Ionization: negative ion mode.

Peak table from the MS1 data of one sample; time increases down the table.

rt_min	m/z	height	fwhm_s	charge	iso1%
6.37	225.891	6.1e0	3	-	-
6.38	172.827	4.1e0	5	-	-
6.38	179.104	2.2e1	2	-	-
6.38	136.893	8.1e0	5	-	-
6.38	469.769	7.1e0	4	-	-
6.38	185.029	6.1e0	4	-	-
6.38	134.891	5.1e0	5	-	-
6.38	440.023	4.1e0	4	-	-
6.42	103.920	1.2e1	7	-	-
6.42	179.109	1.0e1	3	-	-
6.42	613.115	7.1e0	3	-	-
6.42	617.245	5.1e0	4	-	-
6.43	125.874	1.7e1	5	-	-
6.44	100.933	1.3e1	8	-	-
6.44	151.876	3.1e0	4	-	-
6.44	105.932	3.0e0	4	-	-
6.44	562.307	3.0e0	4	-	-
6.45	564.350	4.1e0	5	-	-
6.46	145.925	1.1e1	2	-	-
6.46	114.934	1.0e1	5	-	-
6.47	544.700	3.0e0	3	-	-
6.47	164.900	3.0e0	4	-	-
6.48	127.870	1.3e1	5	-	-
6.49	493.114	2.0e0	8	-	-
6.49	229.014	2.0e0	4	-	-
6.49	917.434	2.0e0	3	-	-
6.49	134.868	5.1e0	5	-	-
6.50	146.930	1.2e1	4	-	-
6.51	117.930	1.2e1	9	-	-
6.51	150.911	4.5e0	4	-	-
6.51	153.871	4.1e0	4	-	-
6.51	731.074	2.0e0	4	-	-
6.52	135.903	4.1e0	3	-	-
6.52	307.844	4.1e0	4	-	-
6.52	199.848	4.1e0	5	-	-
6.53	141.869	7.0e0	2	-	-
6.53	494.109	3.0e0	4	-	-
6.53	706.185	2.0e0	5	-	-
6.54	352.850	8.1e0	5	-	-
6.54	118.987	6.1e0	4	-	-
6.55	114.940	8.1e0	6	-	-
6.55	188.862	5.1e0	3	-	-
6.55	822.331	4.1e0	2	-	-
6.55	187.860	4.1e0	4	-	-
6.55	581.665	2.0e0	5	-	-
6.55	471.177	1.3e1	3	-	-
6.55	145.928	1.2e1	5	-	-
6.55	137.893	3.0e0	4	-	-
6.55	787.261	2.0e0	4	-	-
6.56	115.921	2.3e1	17	-	-
6.56	183.017	1.3e1	4	-	-
6.56	190.884	7.1e0	3	-	-
6.56	159.863	6.1e0	2	-	-
6.56	252.835	2.0e0	4	-	-
6.57	229.023	8.1e0	3	-	-
6.57	645.314	3.0e0	3	-	-
6.58	178.976	1.5e1	10	-	-
6.58	162.982	1.5e1	3	-	-
6.58	173.866	1.0e1	5	-	-
6.58	134.893	9.1e0	5	-	-
6.59	187.982	4.8e0	5	-	-
6.60	603.334	1.2e1	5	-	-
6.60	137.893	3.0e0	4	-	-
6.60	102.948	2.7e1	14	-	-
6.60	101.931	5.0e0	3	-	-
6.60	270.855	4.1e0	6	-	-
6.61	103.917	1.4e1	3	-	-
6.62	206.968	1.9e1	6	-	-
6.62	117.922	9.2e0	3	-	-
6.63	127.867	1.6e1	4	-	-
6.63	225.115	5.1e0	4	-	-
6.63	272.783	3.0e0	5	-	-
6.64	205.840	8.1e0	4	-	-
6.64	143.867	4.1e0	5	-	-
6.65	134.987	1.8e1	9	-	-
6.65	134.890	7.1e0	3	-	-
6.65	118.925	6.1e0	8	-	-
6.66	763.113	2.0e0	4	-	-
6.67	101.945	3.0e0	4	-	-
6.67	894.443	3.0e0	5	-	-
6.67	316.850	2.0e0	5	-	-
6.68	235.920	8.0e0	3	-	-
6.68	118.991	7.1e0	4	-	-
6.68	197.806	4.1e0	3	-	-
6.68	128.873	4.1e0	6	-	-
6.68	113.935	2.0e0	4	-	-
6.70	133.012	5.1e0	5	-	-
6.71	173.867	9.1e0	5	-	-
6.71	151.917	4.1e0	4	-	-
6.71	127.936	4.1e0	7	-	-
6.72	125.870	2.7e1	11	-	-
6.72	141.865	4.1e0	6	-	-
6.73	102.950	2.7e1	4	-	-
6.73	144.920	1.1e1	4	-	-
6.73	162.841	5.1e0	6	-	-
6.74	187.979	4.9e0	6	-	-
6.74	343.808	2.0e0	4	-	-
6.75	143.863	3.0e0	4	-	-
6.75	150.908	3.0e0	5	-	-
6.76	135.903	6.9e0	5	-	-
6.76	101.940	6.1e0	7	-	-
6.76	197.807	4.1e0	10	-	-
6.76	149.906	2.0e0	5	-	-
6.77	125.874	2.1e1	7	-	-
6.77	604.326	3.0e0	5	-	-
6.77	117.926	1.3e1	8	-	-
6.77	114.936	9.3e0	5	-	-
6.77	205.834	4.1e0	3	-	-
6.77	343.808	2.0e0	4	-	-
6.77	1129.354	2.0e0	5	-	-
6.78	183.011	1.2e1	5	-	-
6.78	839.410	2.0e0	4	-	-
6.79	178.976	1.2e1	5	-	-
6.79	158.882	3.0e0	4	-	-
6.80	444.126	3.0e1	4	-	-
6.80	127.867	1.4e1	4	-	-
6.81	177.842	4.1e0	3	-	-
6.82	210.945	3.0e0	4	-	-
6.82	503.281	2.0e0	6	-	-
6.83	135.899	7.1e0	6	-	-
6.84	103.917	1.2e1	6	-	-
6.84	144.926	9.1e0	4	-	-
6.85	146.939	1.9e1	10	-	-
6.85	138.863	2.0e0	5	-	-
6.86	129.869	4.1e0	7	-	-
6.87	163.853	5.2e0	7	-	-
6.88	154.909	2.0e0	4	-	-
6.88	162.983	1.4e1	10	-	-
6.88	103.921	1.0e1	4	-	-
6.89	127.868	1.5e1	11	-	-
6.89	123.901	6.7e0	6	-	-
6.89	207.842	6.1e0	6	-	-
6.89	225.901	6.1e0	4	-	-
6.90	159.862	4.1e0	5	-	-
6.91	262.847	7.9e0	6	-	-
6.92	134.889	1.3e1	6	-	-
6.92	173.872	1.2e1	4	-	-
6.92	151.874	5.1e0	4	-	-
6.92	134.865	3.0e0	4	-	-
6.93	100.931	2.0e1	11	-	-
6.93	103.916	1.7e1	8	-	-
6.93	143.988	3.0e0	8	-	-
6.93	801.242	2.0e0	5	-	-
6.94	173.866	9.7e0	3	-	-
6.94	153.869	4.1e0	4	-	-
6.94	596.678	2.0e0	6	-	-
6.94	174.832	2.0e0	4	-	-
6.95	170.830	6.1e0	4	-	-
6.95	164.870	2.0e0	5	-	-
6.96	187.976	4.1e0	4	-	-
6.96	163.840	3.0e0	5	-	-
6.97	174.874	9.1e0	5	-	-
6.97	345.848	2.0e0	4	-	-
6.98	102.949	2.3e1	11	-	-
6.98	165.895	4.6e0	4	-	-
6.98	650.601	3.0e0	5	-	-
6.98	727.549	3.0e0	3	-	-
6.98	198.879	2.0e0	4	-	-
6.99	792.511	2.0e0	5	-	-
7.00	115.918	2.3e1	14	-	-
7.00	110.944	4.1e0	3	-	-
7.02	144.918	1.1e1	3	-	-
7.02	145.932	9.1e0	4	-	-
7.02	101.938	6.1e0	4	-	-
7.02	104.922	2.0e0	4	-	-
7.03	147.892	3.0e0	5	-	-
7.04	118.922	6.1e0	6	-	-
7.04	575.633	3.0e0	4	-	-
7.04	587.336	2.0e0	6	-	-
7.04	215.881	5.1e0	3	-	-
7.06	677.113	8.1e0	4	-	-
7.07	118.989	9.7e0	4	-	-
7.08	217.856	9.6e0	6	-	-
7.08	152.901	4.1e0	8	-	-
7.09	115.919	2.4e1	5	-	-
7.09	117.929	1.8e1	10	-	-
7.09	146.938	1.3e1	5	-	-
7.10	218.863	1.0e1	5	-	-
7.10	189.857	3.0e0	4	-	-
7.11	162.832	1.2e1	3	-	-
7.11	144.922	1.2e1	5	-	-
7.11	167.875	4.1e0	4	-	-
7.11	300.872	2.0e0	4	-	-
7.11	589.718	2.0e0	9	-	-
7.12	190.918	8.1e0	3	-	-
7.12	174.868	5.1e0	4	-	-
7.12	155.872	5.1e0	4	-	-
7.13	1879.227	2.0e0	3	-	-
7.14	177.844	5.1e0	3	-	-
7.15	179.842	5.1e0	5	-	-
7.15	143.852	2.0e0	4	-	-
7.15	102.946	2.3e1	6	-	-
7.15	123.908	6.1e0	5	-	-
7.16	570.680	3.0e0	4	-	-
7.17	205.833	5.1e0	4	-	-
7.17	589.718	2.0e0	9	-	-
7.18	429.795	3.0e0	3	-	-
7.18	551.755	3.0e0	3	-	-
7.19	187.847	7.1e0	3	-	-
7.19	160.838	6.1e0	7	-	-
7.20	125.872	2.4e1	26	-	-
7.20	303.870	2.0e0	4	-	-
7.20	176.831	2.0e0	3	-	-
7.20	125.928	1.4e1	4	-	-
7.20	134.986	1.3e1	3	-	-
7.20	101.936	8.1e0	5	-	-
7.20	170.840	4.1e0	4	-	-
7.21	145.927	1.4e1	14	-	-
7.21	218.867	1.0e1	6	-	-
7.21	190.924	6.6e0	4	-	-
7.21	151.874	5.1e0	4	-	-
7.21	261.845	3.0e0	5	-	-
7.21	146.882	3.0e0	4	-	-
7.21	133.920	2.0e0	4	-	-
7.22	125.877	2.9e1	10	-	-
7.23	127.871	2.1e1	21	-	-
7.23	120.899	3.9e0	5	-	-
7.24	146.939	1.6e1	6	-	-
7.24	114.928	7.1e0	3	-	-
7.25	144.923	1.2e1	5	-	-
7.25	131.877	2.0e0	5	-	-
7.26	132.905	2.0e0	5	-	-
7.26	623.662	2.0e0	4	-	-
7.26	125.932	9.1e0	5	-	-
7.27	118.987	1.0e1	6	-	-
7.27	137.904	6.1e0	2	-	-
7.27	114.950	5.1e0	4	-	-
7.27	219.861	5.1e0	3	-	-
7.27	195.802	3.0e0	3	-	-
7.28	563.288	2.0e0	6	-	-
7.29	144.876	6.1e0	4	-	-
7.30	117.928	1.7e1	10	-	-
7.30	178.971	1.3e1	3	-	-
7.30	141.863	7.1e0	7	-	-
7.31	104.925	3.0e0	5	-	-
7.32	145.927	1.1e1	6	-	-
7.32	122.897	8.1e0	4	-	-
7.32	137.904	4.9e0	5	-	-
7.32	155.867	4.1e0	8	-	-
7.32	150.918	3.0e0	3	-	-
7.33	114.934	1.3e1	3	-	-
7.33	207.836	9.1e0	8	-	-
7.34	135.898	1.1e1	5	-	-
7.34	263.851	2.0e0	5	-	-
7.35	103.920	1.7e1	28	-	-
7.35	128.930	5.1e0	4	-	-
7.35	563.288	2.0e0	6	-	-
7.37	197.860	4.1e0	4	-	-
7.38	173.872	8.7e0	3	-	-
7.38	123.905	7.6e0	12	-	-
7.38	126.885	3.0e0	3	-	-
7.38	143.862	3.0e0	4	-	-
7.38	719.552	2.0e0	4	-	-
7.39	677.134	7.1e0	5	-	-
7.39	181.899	3.0e0	6	-	-
7.40	206.970	1.8e1	6	-	-
7.40	112.985	1.0e1	10	-	-
7.40	218.869	7.1e0	4	-	-
7.41	100.932	1.7e1	9	-	-
7.42	146.930	1.3e1	4	-	-
7.42	174.874	1.2e1	6	-	-
7.42	608.573	2.0e0	4	-	-
7.42	145.925	1.1e1	3	-	-
7.42	172.829	6.7e0	4	-	-
7.42	150.916	2.0e0	4	-	-
7.43	119.912	3.0e0	3	-	-
7.44	127.868	1.6e1	7	-	-
7.44	173.868	1.6e1	4	-	-
7.44	134.986	1.1e1	9	-	-
7.44	164.897	3.0e0	5	-	-
7.45	425.103	4.1e0	5	-	-
7.45	132.903	4.1e0	4	-	-
7.46	125.921	9.8e0	6	-	-
7.47	152.902	5.1e0	7	-	-
7.47	319.848	2.0e0	6	-	-
7.48	160.845	1.4e1	3	-	-
7.48	159.860	7.1e0	3	-	-
7.48	112.983	7.1e0	5	-	-
7.48	161.901	6.1e0	6	-	-
7.48	118.896	3.0e0	3	-	-
7.48	102.948	2.9e1	22	-	-
7.48	242.173	2.4e1	9	-	-
7.48	118.932	1.0e1	6	-	-
7.48	114.934	9.1e0	4	-	-
7.48	352.852	8.1e0	3	-	-
7.49	458.152	8.1e0	4	-	-
7.49	217.857	7.4e0	4	-	-
7.49	122.890	6.1e0	3	-	-
7.49	165.856	3.0e0	4	-	-
7.50	125.875	2.6e1	7	-	-
7.50	172.863	9.4e0	3	-	-
7.50	118.993	8.1e0	10	-	-
7.51	144.922	1.1e1	8	-	-
7.52	207.839	5.9e0	3	-	-
7.53	115.920	3.3e1	35	-	-
7.53	162.833	7.1e0	4	-	-
7.53	187.846	7.1e0	3	-	-
7.53	162.984	1.5e1	4	-	-
7.53	123.898	8.2e0	5	-	-
7.53	235.914	3.0e0	5	-	-
7.54	154.938	4.1e0	3	-	-
7.56	125.871	2.4e1	17	-	-
7.56	190.921	9.6e0	5	-	-
7.57	134.985	1.3e1	4	-	-
7.57	170.831	6.1e0	9	-	-
7.57	128.884	3.0e0	6	-	-
7.58	162.979	1.2e1	6	-	-
7.58	169.894	4.1e0	7	-	-
7.58	119.918	3.0e0	6	-	-
7.58	176.846	3.0e0	4	-	-
7.58	146.889	2.0e0	4	-	-
7.59	118.994	1.1e1	4	-	-
7.59	160.892	3.0e0	4	-	-
7.59	173.867	5.4e0	4	-	-
7.59	147.909	4.1e0	4	-	-
7.59	179.837	3.0e0	3	-	-
7.60	102.951	2.1e1	6	-	-
7.61	153.875	6.1e0	3	-	-
7.61	469.764	4.1e0	6	-	-
7.61	206.847	3.0e0	5	-	-
7.61	250.828	2.0e0	4	-	-
7.62	100.936	1.8e1	7	-	-
7.62	114.932	1.0e1	4	-	-
7.63	160.842	1.5e1	5	-	-
7.63	118.988	6.1e0	4	-	-
7.64	102.947	2.6e1	11	-	-
7.64	217.864	1.2e1	6	-	-
7.64	164.840	6.3e0	4	-	-
7.64	145.933	1.0e1	4	-	-
7.64	171.869	3.5e0	3	-	-
7.65	207.833	7.1e0	5	-	-
7.65	540.724	2.0e0	3	-	-
7.66	118.930	8.1e0	5	-	-
7.66	631.610	2.0e0	7	-	-
7.68	125.927	1.0e1	12	-	-
7.68	171.931	4.1e0	6	-	-
7.69	185.860	2.0e0	5	-	-
7.70	143.860	5.1e0	2	-	-
7.70	152.877	2.0e0	5	-	-
7.71	178.980	1.2e1	9	-	-
7.71	215.867	8.1e0	8	-	-
7.72	154.875	3.0e0	4	-	-
7.73	134.989	1.4e1	6	-	-
7.73	174.961	2.0e0	4	-	-
7.73	195.906	2.0e0	4	-	-
7.74	145.928	1.2e1	9	-	-
7.74	173.930	4.1e0	5	-	-
7.74	587.314	2.0e0	3	-	-
7.75	112.991	6.1e0	4	-	-
7.75	119.914	4.1e0	3	-	-
7.75	176.855	4.1e0	2	-	-
7.75	104.928	3.0e0	4	-	-
7.78	127.869	2.4e1	15	-	-
7.78	162.978	1.4e1	4	-	-
7.78	287.775	3.0e0	3	-	-
7.79	160.840	1.4e1	7	-	-
7.79	135.897	7.1e0	4	-	-
7.79	187.843	5.1e0	4	-	-
7.80	162.887	4.1e0	4	-	-
7.80	342.813	2.0e0	7	-	-
7.81	183.018	1.4e1	3	-	-
7.81	134.985	8.1e0	4	-	-
7.81	100.930	2.6e1	12	-	-
7.81	129.866	6.1e0	5	-	-
7.82	162.836	1.2e1	8	-	-
7.82	190.926	8.5e0	4	-	-
7.82	123.903	8.1e0	4	-	-
7.82	143.866	5.1e0	4	-	-
7.82	190.877	4.1e0	5	-	-
7.82	197.887	2.0e0	3	-	-
7.83	117.927	2.1e1	10	-	-
7.83	206.970	1.9e1	4	-	-
7.83	162.928	3.0e0	7	-	-
7.84	262.857	1.4e1	2	-	-
7.84	173.927	5.1e0	4	-	-
7.84	887.481	3.0e0	4	-	-
7.85	173.870	1.1e1	6	-	-
7.85	134.990	1.1e1	4	-	-
7.85	209.832	3.0e0	3	-	-
7.86	145.933	9.4e0	4	-	-
7.86	229.008	5.1e0	5	-	-
7.86	272.785	4.1e0	7	-	-
7.86	118.996	7.1e0	5	-	-
7.86	270.876	4.1e0	3	-	-
7.87	125.875	3.4e1	8	-	-
7.87	162.842	1.2e1	3	-	-
7.87	141.865	9.1e0	4	-	-
7.87	1154.278	2.0e0	4	-	-
7.90	163.838	8.9e0	3	-	-
7.90	195.905	3.0e0	4	-	-
7.91	100.928	1.5e1	4	-	-
7.91	141.881	3.0e0	5	-	-
7.91	1773.571	2.0e0	4	-	-
7.92	159.864	8.1e0	3	-	-
7.92	135.893	6.5e0	6	-	-
7.92	252.818	3.0e0	6	-	-
7.93	178.979	1.1e1	5	-	-
7.94	117.927	1.8e1	4	-	-
7.95	158.896	4.1e0	2	-	-
7.97	125.870	2.7e1	5	-	-
